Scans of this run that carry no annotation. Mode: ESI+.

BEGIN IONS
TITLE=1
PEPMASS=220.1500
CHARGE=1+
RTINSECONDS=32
220.1465 100
120.0575 85
80.0264 23
123.1166 7
164.0835 6
85.0648 5
81.0700 2
END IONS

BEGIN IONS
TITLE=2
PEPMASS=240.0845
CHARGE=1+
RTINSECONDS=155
172.0968 100
87.0441 71
158.0811 21
240.0844 19
189.9162 5
END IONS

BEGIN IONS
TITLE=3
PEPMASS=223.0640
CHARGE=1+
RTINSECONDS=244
223.0639 100
209.0124 8
207.0312 7
178.0498 7
END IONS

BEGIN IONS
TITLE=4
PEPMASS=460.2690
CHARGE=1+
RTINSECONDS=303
119.0856 100
135.0803 26
107.0853 4
149.0963 4
324.1619 4
359.1272 3
83.0493 2
124.0687 2
END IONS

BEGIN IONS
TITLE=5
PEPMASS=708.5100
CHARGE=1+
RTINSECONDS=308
495.2663 100
607.3929 60
551.3282 59
439.2028 59
663.4543 45
383.1413 32
327.0784 13
91.9269 4
269.0618 2
225.8741 2
END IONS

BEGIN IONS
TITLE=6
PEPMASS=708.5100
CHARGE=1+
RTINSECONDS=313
495.2660 100
607.3917 61
551.3286 60
439.2031 60
663.4530 44
383.1409 31
327.0776 12
579.5195 1
253.7451 1
112.9177 1
END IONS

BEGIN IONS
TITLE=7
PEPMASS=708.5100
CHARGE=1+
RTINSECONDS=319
495.2660 100
607.3918 61
439.2036 52
551.3287 50
663.4545 40
383.1406 28
327.0781 12
184.0732 3
END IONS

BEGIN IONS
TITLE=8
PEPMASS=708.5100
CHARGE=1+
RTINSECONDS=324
495.2661 100
439.2035 56
607.3915 54
551.3286 54
663.4543 38
383.1410 30
327.0776 10
184.0730 5
END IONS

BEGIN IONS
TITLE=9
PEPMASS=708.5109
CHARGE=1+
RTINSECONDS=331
495.2659 100
607.3912 55
439.2034 55
551.3287 52
663.4546 38
383.1410 26
327.0775 13
184.0737 4
END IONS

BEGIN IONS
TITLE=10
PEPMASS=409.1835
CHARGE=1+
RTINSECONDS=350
172.1155 100
116.0529 78
204.0877 22
89.0421 5
391.3558 2
128.1433 1
130.0685 1
95.0856 1
END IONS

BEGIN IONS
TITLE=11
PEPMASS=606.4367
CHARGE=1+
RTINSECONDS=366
322.1650 100
276.1598 28
304.1544 26
434.2933 24
258.1496 7
546.4146 5
192.0655 5
216.1394 4
194.0050 3
388.2881 3
END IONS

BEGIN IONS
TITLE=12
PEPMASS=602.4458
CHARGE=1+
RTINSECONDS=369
602.4380 100
209.0811 26
255.0856 12
269.1014 11
227.0910 10
223.0968 9
165.0915 7
369.0295 6
467.6649 6
165.8768 5
163.0764 5
END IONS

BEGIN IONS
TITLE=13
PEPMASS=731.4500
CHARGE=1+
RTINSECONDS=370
731.4597 100
156.9637 28
602.5204 24
475.2188 17
301.2106 8
453.2372 8
451.2212 6
91.9284 5
550.7076 5
315.9080 5
325.2117 5
525.1179 5
164.9269 4
254.2004 4
END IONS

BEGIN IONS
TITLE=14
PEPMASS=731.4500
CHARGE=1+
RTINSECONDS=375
731.4583 100
602.5222 39
156.9637 25
475.2180 18
451.2188 11
301.2114 11
91.9263 10
453.2327 9
325.2118 7
95.0853 5
194.9641 5
117.9912 4
128.0873 4
80.0100 4
END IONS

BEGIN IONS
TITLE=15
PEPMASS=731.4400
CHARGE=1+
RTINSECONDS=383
156.9642 100
602.5198 89
475.2200 79
325.2102 50
301.2107 30
453.2355 22
451.2172 22
239.0916 16
339.3911 14
80.0365 12
81.0701 12
END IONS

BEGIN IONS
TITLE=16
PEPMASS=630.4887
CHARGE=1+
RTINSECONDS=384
241.0710 100
195.0646 43
169.0499 41
197.0814 39
223.0604 36
297.1324 29
151.0756 24
169.0858 9
589.2603 6
99.1206 5
123.0790 5
454.7059 5
443.3160 5
234.8825 5
END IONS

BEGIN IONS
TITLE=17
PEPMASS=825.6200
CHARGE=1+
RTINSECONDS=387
352.1759 100
334.1641 83
288.1600 37
306.1690 27
270.1494 21
260.1642 12
242.1537 10
316.1548 9
288.1895 6
557.9814 6
398.6824 5
END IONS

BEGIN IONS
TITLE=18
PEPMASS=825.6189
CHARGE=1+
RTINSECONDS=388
352.1754 100
334.1647 75
288.1594 29
306.1687 24
316.1537 18
270.1472 17
242.1551 11
260.1647 11
261.1485 6
517.7739 5
337.7665 4
188.9341 4
78.9678 4
END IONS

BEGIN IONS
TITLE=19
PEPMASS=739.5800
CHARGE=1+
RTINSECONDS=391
308.1487 100
244.1335 27
290.1384 20
262.1429 15
234.1483 13
216.1383 11
272.1282 8
280.1548 7
326.1594 6
217.1224 3
289.1259 2
620.7341 2
END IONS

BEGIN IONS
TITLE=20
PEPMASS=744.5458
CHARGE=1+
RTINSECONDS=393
744.5378 100
684.5214 12
572.3929 10
657.3776 7
348.9215 6
117.1084 5
END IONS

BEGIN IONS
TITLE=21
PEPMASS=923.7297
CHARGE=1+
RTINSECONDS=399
362.1607 100
380.1711 97
316.1537 31
270.1483 19
344.1490 11
288.1586 10
920.4949 10
334.1653 9
272.1638 8
295.2943 8
290.1774 7
91.9267 7
298.1436 7
823.8830 6
END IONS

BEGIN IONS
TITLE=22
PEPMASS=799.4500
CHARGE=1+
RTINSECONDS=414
731.4608 100
475.2178 11
156.9642 11
262.2534 8
184.0735 8
301.2095 8
196.9948 7
211.8398 6
82.0508 6
363.2716 6
240.1812 5
END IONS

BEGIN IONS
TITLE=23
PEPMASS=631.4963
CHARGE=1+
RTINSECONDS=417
474.3134 100
530.3765 47
586.4377 45
418.2512 42
362.1872 18
306.1248 7
519.4086 4
384.3629 3
275.2219 3
124.1181 3
END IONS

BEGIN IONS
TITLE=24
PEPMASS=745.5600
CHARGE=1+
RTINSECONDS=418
745.5618 100
633.4340 22
521.3099 17
238.8618 5
246.9078 4
END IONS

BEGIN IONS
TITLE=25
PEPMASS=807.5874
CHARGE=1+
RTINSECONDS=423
807.5954 100
146.9818 32
91.9279 10
180.7970 7
86.0960 6
562.2068 6
131.9558 6
190.8627 6
204.1517 6
END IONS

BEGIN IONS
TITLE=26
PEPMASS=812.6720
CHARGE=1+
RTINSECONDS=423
262.2529 100
184.0736 41
614.5888 22
313.2718 10
632.5992 9
250.2515 8
91.9273 8
95.0855 6
529.7651 5
245.2281 5
280.2618 4
89.0405 4
117.9865 4
194.8714 4
END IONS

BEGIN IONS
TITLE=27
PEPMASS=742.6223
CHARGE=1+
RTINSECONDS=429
241.0710 100
169.0495 36
195.0655 28
197.0812 28
151.0754 21
223.0605 18
259.0805 18
169.0854 11
91.9265 5
141.0547 4
123.0805 4
167.0705 3
595.8610 3
213.2138 3
END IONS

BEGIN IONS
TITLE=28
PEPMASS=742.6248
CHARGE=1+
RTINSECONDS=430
241.0708 100
169.0497 31
151.0752 24
197.0811 21
195.0657 21
223.0604 16
259.0812 12
179.0703 8
169.0856 6
601.5098 6
141.0553 5
95.0855 4
123.0800 4
91.9275 4
END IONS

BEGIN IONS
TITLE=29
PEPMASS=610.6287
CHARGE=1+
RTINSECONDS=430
282.2788 100
310.3099 94
565.5661 50
309.3264 32
281.2948 31
299.3044 24
327.3370 22
369.9867 5
117.9306 4
443.9795 4
196.1129 3
END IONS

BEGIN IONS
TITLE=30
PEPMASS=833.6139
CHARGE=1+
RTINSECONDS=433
833.6113 100
521.3059 21
553.3698 15
91.9271 9
699.5201 5
797.9721 5
456.8880 5
419.0874 4
84.0287 4
79.0543 4
108.8437 3
END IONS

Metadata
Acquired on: Q-Exactive
Study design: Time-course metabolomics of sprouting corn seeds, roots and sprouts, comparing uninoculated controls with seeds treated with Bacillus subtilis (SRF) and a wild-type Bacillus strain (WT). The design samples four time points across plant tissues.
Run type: blank
Data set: Corn Time Laps II
